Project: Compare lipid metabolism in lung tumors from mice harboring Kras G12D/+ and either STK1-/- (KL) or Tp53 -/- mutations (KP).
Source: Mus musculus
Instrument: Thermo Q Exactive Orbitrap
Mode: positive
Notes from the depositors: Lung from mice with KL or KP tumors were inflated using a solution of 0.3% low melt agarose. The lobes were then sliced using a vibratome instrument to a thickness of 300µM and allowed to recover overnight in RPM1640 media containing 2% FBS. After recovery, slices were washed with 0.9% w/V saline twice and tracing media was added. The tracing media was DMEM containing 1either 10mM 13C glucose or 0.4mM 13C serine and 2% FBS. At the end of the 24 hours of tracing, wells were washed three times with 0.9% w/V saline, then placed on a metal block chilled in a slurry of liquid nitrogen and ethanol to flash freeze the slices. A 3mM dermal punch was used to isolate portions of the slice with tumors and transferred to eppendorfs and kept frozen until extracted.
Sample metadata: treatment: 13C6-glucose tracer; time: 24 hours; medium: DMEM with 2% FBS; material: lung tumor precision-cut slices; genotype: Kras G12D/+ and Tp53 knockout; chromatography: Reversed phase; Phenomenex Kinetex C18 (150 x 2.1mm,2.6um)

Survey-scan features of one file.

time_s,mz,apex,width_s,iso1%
771,620.524,1.5e6,6,58
771,602.513,1.4e6,6,39
771,515.413,9.5e5,5,-
771,756.602,7.3e5,6,-
771,1566.181,7.0e5,5,110
771,803.666,3.4e6,6,60
771,798.650,2.6e6,5,-
771,797.645,2.0e6,5,-
771,1524.135,1.1e6,7,71
771,1562.232,1.1e6,15,91
771,759.610,1.0e6,8,-
771,818.566,9.5e5,7,-
771,760.616,8.7e5,5,-
771,646.613,7.1e5,3,-
772,1576.226,6.4e6,5,97
772,801.659,3.2e6,7,-
772,1534.177,2.8e6,5,103
772,799.653,2.7e6,6,-
772,592.566,2.4e6,5,37
772,1506.184,8.0e5,9,100
772,1579.236,5.7e6,6,86
772,1558.234,2.8e6,5,65
772,574.555,2.1e6,7,51
772,1573.263,1.5e6,6,101
772,711.566,1.5e6,10,-
772,1626.240,1.1e6,5,101
772,764.671,1.0e6,5,-
772,628.602,8.2e5,6,-
772,860.614,7.7e5,15,-
772,655.566,7.5e5,5,-
773,769.622,4.8e6,8,-
773,1565.233,1.3e6,6,91
773,1542.145,7.9e5,3,75
773,1599.278,6.0e6,5,106
773,808.666,2.4e6,6,61
773,1576.275,8.6e5,7,75
773,1589.240,8.4e5,5,-
774,1557.232,3.6e6,6,-
774,708.556,2.1e6,8,30
774,829.728,1.0e6,17,-
774,1608.247,9.9e5,7,73
774,827.721,9.8e5,7,-
774,1649.296,7.3e5,6,134
774,1622.330,4.6e6,5,112
774,716.559,4.0e6,8,55
774,758.606,1.9e6,8,-
774,821.701,1.7e6,7,47
774,1522.177,9.9e5,13,-
774,850.630,9.8e5,10,-
774,1545.231,7.9e5,3,107
774,1356.910,7.8e5,6,-
774,1584.193,7.0e5,3,152
775,808.697,7.4e5,4,-
776,825.715,1.7e6,7,53
776,849.624,1.0e6,6,-
777,1340.886,3.1e6,8,40
777,946.719,2.9e6,6,57
777,783.601,1.8e6,6,46
777,889.700,8.4e5,5,-
777,595.562,7.5e5,5,56
777,560.524,7.1e5,5,-
778,974.818,7.2e5,4,-
778,592.490,6.9e5,8,-
778,972.735,5.6e6,5,53
778,862.632,4.1e6,6,46
778,666.639,1.3e6,6,-
778,820.585,1.2e6,7,52
778,742.611,7.5e5,5,-
778,704.578,7.2e5,22,-
778,782.597,6.7e5,5,-
779,1339.883,3.7e6,8,-
779,618.582,3.6e6,5,48
779,600.571,2.8e6,6,60
779,567.498,2.6e6,7,-
779,589.480,2.0e6,6,48
779,760.621,1.9e6,8,56
779,826.632,1.3e6,7,51
779,570.508,9.1e5,7,49
779,562.531,7.6e5,5,-
779,954.724,7.2e5,6,-
779,564.538,6.6e5,6,-
779,882.754,6.1e6,12,59
779,834.712,4.5e6,5,44
779,696.613,4.0e6,5,50
779,828.692,3.2e6,5,47
779,678.603,1.5e6,5,56
779,520.473,1.1e6,4,-
779,790.575,1.0e6,4,-
779,590.514,8.6e5,5,-
779,814.558,8.5e5,23,-
779,734.604,7.7e5,8,-
779,984.775,7.7e5,5,-
779,1136.803,6.6e5,6,82
780,644.524,5.9e6,5,47
780,663.495,2.7e6,5,58
780,703.574,1.4e6,17,-
780,612.593,8.1e5,8,-
780,888.776,7.5e5,12,-
780,641.514,5.7e6,5,44
780,616.530,2.8e6,5,43
780,673.591,1.1e6,5,-
781,772.585,7.0e6,9,52
781,666.506,3.2e6,5,43
781,775.595,3.1e6,7,35
781,623.503,3.1e6,6,41
781,626.513,2.8e6,5,37
781,531.462,1.0e6,21,-
781,671.584,9.4e5,5,67
781,909.773,8.6e5,24,-
781,827.675,8.2e5,7,-
781,759.714,2.0e6,9,-
781,846.601,1.1e6,4,-
781,876.764,8.4e5,10,66
782,641.606,1.8e6,15,-
782,562.556,1.4e6,6,-
782,756.552,8.9e5,25,-
782,826.671,7.6e5,7,-
782,805.629,6.8e5,9,-
782,836.614,1.7e6,10,-
782,580.566,1.7e6,6,47
782,573.487,1.3e6,10,-
783,790.559,5.8e6,67,-
783,812.543,3.9e6,26,-
783,888.647,2.2e6,5,46
783,908.769,1.1e6,25,-
783,563.559,8.8e5,5,-
783,840.574,8.8e5,37,-
783,518.368,8.4e5,10,-
783,1000.833,7.2e5,23,-
783,851.709,5.4e6,15,61
783,864.707,2.7e6,12,-
783,867.682,1.6e6,12,71
783,847.624,1.3e6,24,-
783,983.874,9.2e5,25,-
784,776.616,5.8e6,7,53
784,808.739,4.6e6,18,-
784,779.627,3.0e6,7,-
784,1020.801,2.4e6,14,64
784,804.591,2.3e6,5,-
784,813.547,2.1e6,26,-
784,951.783,1.1e6,15,-
784,830.685,8.8e5,6,-
784,789.547,6.8e5,5,-
785,758.221,5.7e6,5,62
785,676.527,7.0e5,7,-
785,848.652,2.1e6,9,47
785,865.711,1.7e6,10,-
785,928.734,9.6e5,7,-
785,655.469,8.7e5,4,-
785,792.590,7.6e5,15,-
785,870.669,6.8e5,6,-
786,602.513,6.5e6,6,43
786,639.495,5.7e6,5,42
786,756.591,3.2e6,7,50
786,976.744,1.4e6,17,47
786,781.630,1.2e6,15,-
786,1034.912,9.0e5,21,-
786,943.705,8.9e5,21,-
786,801.647,8.3e5,8,-
786,912.803,7.3e5,28,-
786,744.634,6.9e5,10,-
786,822.600,6.4e6,7,54
786,798.637,5.4e6,8,43
786,642.505,4.1e6,5,37
786,640.602,3.6e6,15,-
786,846.622,2.5e6,21,-
786,981.866,1.4e6,21,-
786,689.644,8.7e5,6,-
786,592.530,8.0e5,4,-
786,645.577,7.7e5,5,-
786,770.650,7.5e5,8,-
786,647.584,6.6e5,4,-
787,864.648,7.2e6,9,60
787,867.658,2.7e6,13,53
787,836.542,1.4e6,52,-
787,976.833,9.2e5,16,67
787,575.534,8.8e5,2,-
787,974.798,8.7e5,6,-
787,810.682,8.5e5,5,-
787,1030.879,8.0e5,23,-
788,537.488,3.4e6,5,39
788,540.498,1.6e6,5,-
788,1022.808,7.5e5,13,-
788,692.521,6.9e5,6,-
788,572.525,1.6e6,5,38
788,872.637,1.5e6,22,-
788,982.871,9.0e5,25,-
788,948.735,7.6e5,4,-
789,615.495,7.3e6,6,36
789,666.579,4.2e6,5,39
789,596.524,3.7e6,6,43
789,941.699,3.6e6,18,74
789,823.640,3.4e6,10,-
789,809.742,2.5e6,17,-
789,798.601,2.5e6,9,45
789,975.740,2.2e6,17,-
789,875.710,2.0e6,16,68
789,623.584,1.9e6,4,41
789,950.779,1.7e6,13,-
789,625.591,1.6e6,5,-
789,621.577,1.5e6,6,-
789,962.791,1.4e6,17,-
789,667.529,1.4e6,6,53
789,804.625,1.3e6,7,-
789,622.580,1.2e6,7,-
789,645.558,1.1e6,13,64
789,1193.824,1.1e6,4,54
789,847.671,1.0e6,7,-
789,648.611,9.8e5,6,-
789,689.511,9.6e5,6,-
789,670.539,8.8e5,7,63
789,756.638,8.7e5,7,-
789,590.553,8.4e5,7,-
789,711.575,8.4e5,12,-
789,620.574,8.2e5,5,-
789,1006.880,7.5e5,19,-
789,630.601,7.5e5,5,-
789,903.743,6.8e5,4,-
789,857.711,6.7e5,6,-
789,618.506,5.8e6,5,35
789,593.514,4.5e6,5,46
789,843.658,4.2e6,10,60
789,791.563,3.1e6,64,-
789,788.544,1.3e6,23,-
789,913.841,1.1e6,32,-
789,619.570,9.4e5,7,-
789,810.636,8.8e5,5,-
789,631.470,8.2e5,5,-
789,931.851,7.8e5,21,-
789,896.638,6.9e5,20,-
789,762.528,6.8e5,29,-
789,541.501,6.8e5,4,-
789,935.789,6.7e5,11,-
790,842.655,2.5e6,8,-
790,706.575,1.6e6,6,63
790,960.775,1.1e6,5,-
790,1035.914,7.0e5,14,-
790,973.795,3.5e6,17,-
790,805.643,1.7e6,6,-
790,588.547,9.4e5,4,-
791,980.863,1.7e6,24,-
791,764.676,1.2e6,12,56
791,1012.927,8.7e5,19,-
791,1177.830,8.4e5,4,-
791,992.758,6.8e5,3,-
791,802.632,6.3e6,7,52
791,1122.773,2.7e6,6,79
791,845.665,1.7e6,9,-
791,963.795,9.8e5,19,64
791,827.731,8.5e5,7,-
791,624.506,8.3e5,7,-
791,589.555,8.1e5,6,-
791,764.598,8.0e5,12,-
791,587.548,7.8e5,9,-
791,762.583,7.6e5,8,-
791,974.750,7.1e5,4,-
791,872.615,6.8e5,6,79
792,751.631,4.4e6,8,45
792,819.705,2.2e6,6,-
792,697.617,7.6e5,4,-
793,927.819,1.3e6,16,-
793,986.790,1.2e6,5,56
793,823.717,9.3e5,7,-
793,873.640,9.3e5,26,-
793,797.742,8.6e5,14,-
793,924.788,4.2e6,17,-
793,646.539,3.4e6,6,40
793,625.519,2.0e6,6,56
793,914.664,1.9e6,6,47
793,628.528,1.6e6,5,51
793,960.735,1.1e6,5,65
793,917.674,1.0e6,6,60
793,934.785,8.6e5,9,-
793,961.880,7.1e5,18,-
794,643.529,4.3e6,6,41
794,783.600,3.6e6,6,51
794,620.597,1.8e6,6,62
794,763.594,1.4e6,8,-
794,802.573,1.1e6,8,55
794,695.573,1.4e6,10,57
794,668.521,1.2e6,6,-
794,601.550,7.1e5,6,-
795,664.623,5.9e6,6,42
795,698.255,3.4e6,5,59
795,782.597,3.4e6,6,-
795,827.662,3.4e6,8,47
795,710.572,1.9e6,13,-
795,665.511,1.5e6,6,43
795,713.582,1.2e6,13,-
795,618.546,9.7e5,5,-
795,702.587,8.3e5,6,-
795,698.629,7.9e5,6,-
795,902.758,7.6e5,12,-
795,888.800,6.6e5,12,-
795,776.689,1.4e6,5,44
795,806.646,1.4e6,8,46
795,930.848,1.3e6,14,-
795,626.572,1.2e6,8,-
795,883.794,1.2e6,12,-
795,1001.835,6.8e5,22,-
795,666.545,6.7e5,5,-
796,608.527,1.1e6,5,-
796,806.736,1.0e6,7,-
796,566.513,1.0e6,5,-
796,864.838,6.6e5,16,-
796,772.675,7.0e6,5,46
796,794.699,5.8e6,5,39
796,848.615,5.6e6,6,60
796,766.655,3.5e6,5,57
796,604.602,2.4e6,4,33
796,775.668,2.3e6,6,50
796,1136.803,2.2e6,5,53
796,641.511,2.1e6,5,36
796,598.540,1.7e6,6,39
796,802.722,1.7e6,7,-
796,804.729,1.7e6,6,-
796,582.582,1.6e6,4,38
796,735.599,1.5e6,6,38
796,716.603,1.1e6,5,-
796,798.709,8.4e5,4,-
796,606.609,7.4e5,4,-
797,890.663,5.8e6,6,54
797,616.529,4.2e6,4,48
797,893.673,3.7e6,6,56
797,1276.354,2.3e6,8,-
797,882.790,1.8e6,13,-
797,846.638,1.4e6,5,48
797,796.739,1.4e6,14,-
797,622.613,1.3e6,5,46
797,632.597,1.1e6,5,59
797,761.579,9.3e5,5,-
797,714.586,8.5e5,12,-
797,604.529,7.1e6,5,35
797,782.607,5.0e6,10,39
797,718.610,4.1e6,5,47
797,1277.354,2.9e6,9,105
797,619.529,2.7e6,5,45
797,785.617,2.2e6,5,44
797,622.539,1.8e6,4,37
797,1074.773,1.7e6,6,74
797,563.503,1.7e6,5,-
797,644.521,1.1e6,5,-
797,614.587,1.1e6,5,62
797,745.621,9.5e5,6,54
797,828.646,8.6e5,7,-
797,832.661,7.6e5,8,-
797,540.535,7.2e5,5,-
797,903.763,6.7e5,7,-
798,799.710,2.4e6,5,78
798,689.582,2.0e6,8,53
798,682.634,1.0e6,4,59
798,826.624,6.9e5,7,-
799,793.692,5.2e6,8,-
799,801.715,3.1e6,6,-
799,797.702,2.6e6,5,-
799,1574.330,1.3e6,5,103
799,807.738,1.1e6,5,-
799,778.649,8.1e5,8,53
799,673.591,7.9e5,19,-
799,839.682,6.8e5,10,-
799,803.722,3.1e6,5,-
799,686.571,2.6e6,14,54
799,870.675,2.2e6,14,75
799,648.629,2.1e6,5,-
799,850.668,1.9e6,6,-
800,820.712,2.4e6,3,-
800,792.670,2.0e6,4,42
800,672.555,6.6e5,7,-
800,801.685,2.3e6,5,56
800,630.618,2.1e6,6,50
801,771.638,7.5e6,7,47
801,805.730,1.9e6,6,-
801,1600.346,6.2e6,5,105
801,830.605,9.8e5,6,75
801,873.688,7.5e5,10,-
802,595.585,3.3e6,6,41
802,1635.420,1.2e6,5,-
802,852.646,1.2e6,14,-
802,749.588,8.8e5,5,-
802,1648.341,1.0e6,3,-
802,1632.382,7.8e5,5,66
803,576.571,7.4e6,6,45
803,825.724,3.3e6,14,-
803,1593.267,1.2e6,6,109
803,594.582,7.3e6,6,-
803,824.746,4.2e6,8,23
803,851.640,2.5e6,8,-
803,1636.423,1.1e6,5,82
804,748.587,1.4e6,7,-
804,1631.378,1.1e6,5,-
804,848.651,3.0e6,9,-
804,823.716,2.4e6,14,68
804,799.640,8.8e5,12,-
804,1649.346,6.6e5,5,-
805,757.594,2.0e6,10,-
805,793.643,5.1e6,9,-
805,824.614,3.5e6,6,47
805,872.685,1.1e6,9,-
805,827.627,8.7e5,4,-
805,1603.306,8.0e5,7,85
